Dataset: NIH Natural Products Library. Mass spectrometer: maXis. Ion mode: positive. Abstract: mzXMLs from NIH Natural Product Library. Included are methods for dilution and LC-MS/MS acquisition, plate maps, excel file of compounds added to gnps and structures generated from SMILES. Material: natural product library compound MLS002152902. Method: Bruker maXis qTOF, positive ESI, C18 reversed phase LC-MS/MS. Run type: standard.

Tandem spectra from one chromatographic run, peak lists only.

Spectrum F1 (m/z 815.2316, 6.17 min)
> 129.990 33
> 186.082 28
> 195.121 32
> 320.226 33
> 329.091 29
> 363.059 34
> 366.217 29
> 419.839 27
> 519.068 29
> 537.299 35
> 537.396 100
> 539.405 27
> 662.977 29
> 760.085 29

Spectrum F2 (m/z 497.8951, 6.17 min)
> 273.048 14
> 288.070 100
> 289.077 20
> 353.959 12
> 366.993 20
> 368.987 21
> 369.995 10
> 384.999 17
> 386.995 30
> 387.998 8
> 394.988 8
> 395.414 7
> 396.984 9
> 496.067 21

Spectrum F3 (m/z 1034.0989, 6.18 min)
> 226.960 4
> 307.878 4
> 373.169 4
> 518.048 100
> 519.054 25
> 520.047 99
> 520.191 5
> 521.045 17
> 522.041 10
> 522.098 4
> 523.039 5
> 537.394 44
> 538.397 17
> 539.405 9

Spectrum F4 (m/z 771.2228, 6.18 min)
> 156.082 49
> 230.125 43
> 234.195 47
> 241.089 39
> 313.794 45
> 371.165 94
> 384.164 39
> 457.130 52
> 508.264 42
> 523.274 40
> 537.394 100
> 538.383 79
> 751.455 47
> 767.482 40

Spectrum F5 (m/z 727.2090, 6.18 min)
> 100.921 83
> 207.092 83
> 214.137 92
> 270.855 83
> 347.164 85
> 439.862 77
> 449.161 91
> 520.033 91
> 534.161 96
> 586.729 83
> 601.302 98
> 624.318 81
> 640.585 87
> 641.354 100

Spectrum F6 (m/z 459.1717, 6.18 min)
> 128.955 94
> 144.995 58
> 148.062 62
> 239.235 100
> 242.082 60
> 338.684 81
> 352.121 77
> 371.141 67
> 371.169 83
> 372.151 58
> 373.163 67
> 385.175 52
> 437.187 90
> 457.317 69

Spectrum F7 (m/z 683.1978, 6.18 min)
> 146.890 93
> 171.108 82
> 200.096 87
> 204.978 80
> 301.158 87
> 331.170 100
> 357.919 84
> 371.177 91
> 372.804 75
> 392.854 89
> 528.335 84
> 537.392 73
> 575.331 73
> 649.725 84

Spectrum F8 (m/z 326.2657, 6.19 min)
> 107.962 67
> 113.966 91
> 145.029 100
> 160.088 78
> 186.221 62
> 214.947 95
> 216.986 66
> 223.769 9
> 238.091 64
> 254.084 40
> 259.137 76
> 271.131 41

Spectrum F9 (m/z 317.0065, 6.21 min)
> 106.082 40
> 129.018 39
> 160.988 51
> 165.992 44
> 177.003 52
> 178.997 80
> 179.970 41
> 195.007 41
> 204.011 45
> 204.979 56
> 217.048 64
> 253.072 62
> 261.045 100
> 297.070 48

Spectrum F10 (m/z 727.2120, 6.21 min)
> 156.075 54
> 169.083 55
> 201.102 61
> 215.090 57
> 217.861 70
> 230.120 70
> 288.917 52
> 301.151 100
> 328.319 65
> 347.165 58
> 366.994 54
> 419.191 68
> 428.854 57
> 496.674 51

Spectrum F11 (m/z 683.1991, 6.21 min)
> 173.082 47
> 199.092 100
> 227.128 49
> 246.109 84
> 301.140 86
> 331.170 81
> 407.188 97
> 419.164 72
> 480.162 52
> 551.161 48
> 590.143 65
> 597.308 85
> 599.307 49
> 607.118 52

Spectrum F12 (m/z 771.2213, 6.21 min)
> 127.961 100
> 190.913 63
> 220.997 66
> 223.883 63
> 301.142 66
> 312.287 52
> 323.823 67
> 328.023 64
> 336.910 58
> 357.137 52
> 404.217 66
> 479.243 52
> 490.246 66
> 494.242 70

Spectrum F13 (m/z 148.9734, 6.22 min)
> 95.072 57
> 120.078 47
> 121.029 100
> 132.082 34
> 133.957 37

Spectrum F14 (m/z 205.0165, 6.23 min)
> 97.904 5
> 97.992 33
> 123.991 29
> 133.072 37
> 146.090 45
> 147.963 42
> 148.972 35
> 149.025 100
> 162.097 26
> 192.972 28
> 193.977 36

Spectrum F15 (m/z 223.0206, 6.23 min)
> 95.895 36
> 95.998 37
> 131.036 46
> 132.998 37
> 133.014 34
> 134.938 41
> 147.987 55
> 149.024 100
> 149.049 60
> 160.987 50
> 163.005 37
> 179.003 41
> 179.023 51
> 181.012 42

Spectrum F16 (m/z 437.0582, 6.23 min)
> 113.031 60
> 131.036 49
> 149.024 40
> 160.996 44
> 192.022 39
> 195.013 63
> 197.008 100
> 222.993 60
> 235.064 57
> 261.038 96
> 279.055 98
> 297.058 45
> 298.062 62
> 335.116 49

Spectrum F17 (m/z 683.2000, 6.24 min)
> 173.082 80
> 186.098 74
> 187.090 74
> 199.094 83
> 222.999 72
> 288.136 74
> 301.138 71
> 398.714 80
> 401.162 78
> 407.304 88
> 419.256 82
> 567.197 77
> 609.096 100
> 681.486 78

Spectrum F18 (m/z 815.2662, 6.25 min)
> 301.141 3
> 537.394 100
> 538.395 36
> 539.397 11

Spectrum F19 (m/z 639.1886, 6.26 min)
> 98.031 42
> 135.007 50
> 171.014 44
> 200.104 85
> 273.130 72
> 287.150 100
> 301.148 67
> 325.853 46
> 331.188 51
> 361.188 49
> 361.293 66
> 365.199 65
> 391.195 89
> 505.392 45

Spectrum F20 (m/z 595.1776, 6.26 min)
> 127.035 38
> 139.068 38
> 171.062 44
> 199.097 47
> 200.104 44
> 213.113 37
> 229.105 36
> 243.120 47
> 285.890 36
> 301.134 51
> 317.114 54
> 318.127 50
> 509.276 100
> 547.617 38

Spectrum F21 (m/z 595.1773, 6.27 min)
> 111.044 100
> 155.068 76
> 156.077 37
> 171.063 33
> 186.084 53
> 200.099 38
> 215.089 35
> 227.145 34
> 271.145 35
> 331.176 71
> 348.163 33
> 509.277 89
> 510.283 44
> 580.648 33

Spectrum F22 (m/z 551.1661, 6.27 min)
> 111.040 39
> 127.036 42
> 128.037 42
> 155.070 47
> 171.058 38
> 219.073 37
> 232.147 39
> 243.115 39
> 287.150 38
> 332.160 39
> 425.222 57
> 465.240 100
> 474.861 38
> 498.263 47

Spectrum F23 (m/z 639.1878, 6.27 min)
> 136.938 71
> 142.063 64
> 186.087 67
> 199.096 73
> 242.916 69
> 301.150 99
> 303.142 63
> 363.198 60
> 365.239 100
> 367.254 69
> 371.163 60
> 549.058 73
> 586.292 73
> 625.115 61

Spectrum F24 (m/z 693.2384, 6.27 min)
> 135.003 98
> 188.093 66
> 227.042 67
> 236.103 55
> 301.139 100
> 311.289 55
> 413.276 54
> 419.159 63
> 581.161 55
> 597.306 54
> 628.957 51
> 663.029 48
> 686.698 53
> 691.279 54

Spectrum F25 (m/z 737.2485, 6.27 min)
> 112.076 58
> 169.998 65
> 240.987 65
> 264.927 45
> 269.074 100
> 283.932 50
> 301.138 45
> 346.679 53
> 371.158 45
> 374.167 69
> 401.920 58
> 405.142 50
> 717.131 59
> 735.444 47

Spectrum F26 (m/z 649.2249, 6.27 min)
> 223.921 54
> 290.927 43
> 293.117 46
> 302.144 61
> 357.152 41
> 371.163 100
> 387.249 51
> 456.161 43
> 482.263 41
> 514.986 52
> 573.333 48
> 597.764 43
> 632.722 51
> 640.450 46

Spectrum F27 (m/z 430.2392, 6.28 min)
> 154.980 21
> 179.060 15
> 222.236 23
> 223.130 17
> 264.215 31
> 301.141 21
> 311.296 100
> 312.289 47
> 315.097 16
> 324.332 21
> 325.329 16
> 371.680 16
> 389.167 18
> 428.307 19

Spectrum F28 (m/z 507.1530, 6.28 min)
> 105.070 68
> 165.065 56
> 212.028 56
> 215.082 88
> 225.016 74
> 259.112 56
> 395.213 62
> 421.192 59
> 421.221 100
> 421.259 65
> 444.534 71
> 459.743 62
> 475.321 74
> 505.343 70

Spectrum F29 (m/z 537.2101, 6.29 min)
> 122.097 71
> 156.944 74
> 165.178 79
> 184.130 66
> 193.089 87
> 202.255 67
> 216.984 74
> 323.054 69
> 341.033 67
> 369.208 97
> 371.154 64
> 373.832 82
> 404.142 100
> 535.290 79

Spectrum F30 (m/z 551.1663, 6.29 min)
> 111.045 41
> 127.038 57
> 155.065 23
> 171.061 26
> 186.095 29
> 188.061 34
> 199.090 46
> 215.093 29
> 269.079 23
> 287.152 37
> 387.253 26
> 465.247 100
> 489.872 24
> 493.287 26

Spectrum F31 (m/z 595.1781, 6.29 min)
> 124.859 68
> 156.073 65
> 171.058 100
> 215.091 64
> 234.991 72
> 244.124 59
> 307.359 67
> 317.238 61
> 319.106 62
> 319.171 99
> 348.160 75
> 377.833 64
> 385.180 75
> 429.746 96

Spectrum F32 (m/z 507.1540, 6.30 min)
> 127.041 55
> 139.971 53
> 142.060 49
> 155.066 99
> 207.021 48
> 275.220 55
> 308.879 52
> 337.890 53
> 421.211 100
> 422.255 61
> 426.028 51
> 463.266 49
> 487.992 49
> 505.338 93

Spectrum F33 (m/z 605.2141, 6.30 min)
> 115.033 62
> 123.109 58
> 165.088 56
> 221.004 62
> 282.920 57
> 371.155 84
> 405.824 55
> 476.472 53
> 525.627 62
> 531.356 66
> 537.395 87
> 539.398 100
> 571.396 56
> 576.325 53

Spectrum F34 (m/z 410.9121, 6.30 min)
> 242.084 100
> 243.088 22
> 321.002 19
> 322.004 6
> 323.000 24
> 324.002 4
> 339.014 22
> 340.015 6
> 341.010 37
> 342.015 4
> 348.997 6
> 350.992 6
> 369.003 5
> 371.157 3

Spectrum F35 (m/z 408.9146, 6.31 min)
> 242.085 100
> 243.088 20
> 244.090 3
> 321.001 19
> 322.006 3
> 323.001 11
> 324.004 3
> 339.011 22
> 340.017 3
> 341.011 22
> 349.000 5
> 350.998 6
> 367.007 6
> 369.006 8

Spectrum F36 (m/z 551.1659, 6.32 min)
> 135.005 49
> 156.074 49
> 216.093 53
> 238.110 69
> 242.082 47
> 259.221 60
> 262.113 49
> 313.213 48
> 425.214 100
> 451.155 48
> 465.245 47
> 481.267 57
> 545.273 48
> 548.381 64

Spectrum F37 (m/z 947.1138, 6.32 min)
> 237.187 13
> 345.217 11
> 371.158 27
> 388.990 49
> 390.988 58
> 431.035 100
> 432.034 23
> 433.034 92
> 434.035 26
> 451.047 16
> 528.135 12
> 537.389 57
> 538.399 21
> 595.236 17

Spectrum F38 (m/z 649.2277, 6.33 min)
> 121.066 64
> 151.019 55
> 170.975 73
> 299.837 68
> 309.062 55
> 310.086 70
> 325.002 55
> 371.154 100
> 411.128 58
> 457.135 57
> 568.739 57
> 589.632 70
> 593.155 78
> 646.291 55

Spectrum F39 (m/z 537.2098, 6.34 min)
> 161.019 43
> 216.986 100
> 280.041 65
> 297.216 66
> 336.067 72
> 369.197 48
> 370.962 59
> 371.154 48
> 416.936 48
> 420.414 55
> 422.175 45
> 506.005 53
> 514.082 43
> 535.312 65

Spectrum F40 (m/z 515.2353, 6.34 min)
> 115.019 28
> 128.958 18
> 133.030 19
> 143.016 100
> 144.022 15
> 161.028 27
> 349.189 14
> 360.273 13
> 383.291 12
> 385.180 14
> 405.338 13
> 470.309 13
> 501.297 17
> 511.108 13

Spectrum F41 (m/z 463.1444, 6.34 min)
> 131.168 100
> 138.951 69
> 156.075 67
> 185.122 67
> 198.990 79
> 199.094 74
> 206.254 83
> 222.983 79
> 321.181 97
> 338.194 72
> 339.043 71
> 419.154 78
> 436.251 67
> 461.058 74

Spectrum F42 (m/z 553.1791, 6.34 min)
> 121.952 13
> 200.104 14
> 218.063 15
> 221.003 13
> 227.227 13
> 248.742 14
> 269.073 14
> 279.120 17
> 313.181 14
> 425.219 15
> 445.680 13
> 545.263 16
> 551.355 100
> 551.404 25

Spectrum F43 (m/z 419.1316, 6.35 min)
> 133.980 42
> 140.964 38
> 155.072 49
> 156.946 44
> 171.071 62
> 200.104 53
> 219.072 39
> 241.906 56
> 263.242 47
> 293.135 100
> 333.176 40
> 342.232 56
> 371.235 60
> 380.184 51

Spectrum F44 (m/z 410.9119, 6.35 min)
> 121.107 26
> 241.078 24
> 242.085 100
> 243.089 21
> 254.913 25
> 268.023 22
> 269.073 23
> 321.004 39
> 322.999 36
> 324.009 25
> 341.007 36
> 352.002 23
> 367.008 41
> 371.159 27

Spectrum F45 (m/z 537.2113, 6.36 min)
> 131.860 76
> 162.980 66
> 177.124 82
> 216.983 65
> 234.992 68
> 248.030 68
> 261.102 68
> 299.234 90
> 329.362 100
> 369.197 77
> 371.171 65
> 406.698 65
> 419.191 81
> 439.037 74

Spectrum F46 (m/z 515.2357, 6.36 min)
> 104.999 16
> 106.957 16
> 115.022 60
> 115.120 17
> 116.024 25
> 133.088 17
> 135.005 18
> 143.015 100
> 144.017 17
> 144.993 18
> 161.027 35
> 371.161 19
> 426.402 24
> 461.080 16

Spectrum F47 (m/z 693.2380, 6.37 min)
> 99.114 74
> 142.939 78
> 192.948 72
> 199.064 72
> 226.955 67
> 231.950 69
> 243.080 80
> 295.216 81
> 373.162 85
> 387.081 69
> 388.943 74
> 428.830 65
> 537.389 100
> 538.377 67

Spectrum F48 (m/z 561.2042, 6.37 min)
> 166.919 71
> 175.025 67
> 201.085 76
> 211.973 61
> 216.904 71
> 220.941 65
> 249.106 76
> 272.233 100
> 298.109 82
> 315.171 71
> 385.184 76
> 429.197 65
> 447.291 92
> 559.356 75

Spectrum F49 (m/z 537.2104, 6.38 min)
> 155.104 28
> 161.113 29
> 217.200 30
> 273.124 29
> 309.036 28
> 340.309 28
> 369.201 100
> 438.245 35
> 474.054 37
> 488.133 38
> 489.347 38
> 530.232 30
> 530.965 33
> 534.350 29

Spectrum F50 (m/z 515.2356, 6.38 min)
> 110.069 18
> 115.020 33
> 116.021 20
> 117.035 15
> 130.072 16
> 133.033 33
> 143.017 100
> 144.018 57
> 177.121 15
> 185.116 15
> 251.045 15
> 301.137 15
> 449.225 15
> 479.840 20

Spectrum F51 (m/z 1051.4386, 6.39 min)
> 537.394 100
> 538.398 38
> 539.394 11
> 540.393 3

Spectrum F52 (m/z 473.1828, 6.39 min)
> 102.949 91
> 116.055 67
> 133.104 85
> 201.944 69
> 279.985 80
> 305.165 100
> 327.076 60
> 351.125 78
> 369.144 85
> 379.087 60
> 384.169 64
> 386.141 64
> 403.213 75
> 424.177 76

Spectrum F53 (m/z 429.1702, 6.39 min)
> 132.994 60
> 137.132 36
> 150.961 47
> 164.863 41
> 204.181 37
> 218.122 44
> 224.959 39
> 247.059 36
> 287.116 53
> 311.292 100
> 312.301 56
> 314.175 38
> 371.167 37
> 388.264 37

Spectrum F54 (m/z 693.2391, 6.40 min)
> 164.917 88
> 307.153 78
> 325.914 72
> 339.153 88
> 345.246 70
> 371.168 86
> 385.180 100
> 413.275 76
> 430.884 72
> 537.387 78
> 539.391 74
> 598.581 72
> 605.422 74
> 689.161 76

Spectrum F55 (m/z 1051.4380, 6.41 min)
> 537.393 100
> 538.395 35
> 539.392 11
> 540.394 4

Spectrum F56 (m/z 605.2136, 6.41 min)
> 103.902 52
> 142.932 80
> 168.948 71
> 203.082 58
> 289.756 62
> 371.160 55
> 385.183 58
> 447.214 55
> 464.770 77
> 499.280 57
> 537.392 100
> 539.390 63
> 559.214 62
> 567.622 72

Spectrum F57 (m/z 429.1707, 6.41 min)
> 125.006 69
> 155.953 58
> 155.995 55
> 157.997 49
> 163.114 62
> 190.132 82
> 221.906 55
> 241.086 50
> 241.147 66
> 259.121 54
> 297.264 51
> 324.342 54
> 372.162 65
> 374.882 100

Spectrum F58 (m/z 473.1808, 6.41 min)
> 115.965 89
> 159.836 78
> 203.053 87
> 239.097 94
> 261.124 76
> 291.221 72
> 293.179 93
> 329.199 98
> 369.147 67
> 402.198 100
> 403.209 67
> 414.108 67
> 429.278 70
> 462.987 70

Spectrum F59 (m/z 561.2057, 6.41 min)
> 133.083 19
> 195.059 21
> 210.076 19
> 241.045 25
> 283.264 18
> 293.172 100
> 317.127 21
> 382.220 17
> 393.129 18
> 403.173 25
> 487.727 20
> 499.756 22
> 500.210 18
> 553.360 19

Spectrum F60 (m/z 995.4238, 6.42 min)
> 155.841 4
> 226.955 3
> 273.949 4
> 369.197 4
> 372.151 4
> 397.843 4
> 480.122 4
> 537.394 100
> 537.498 4
> 538.395 35
> 539.390 11
> 540.453 4
> 641.108 3
> 815.808 4
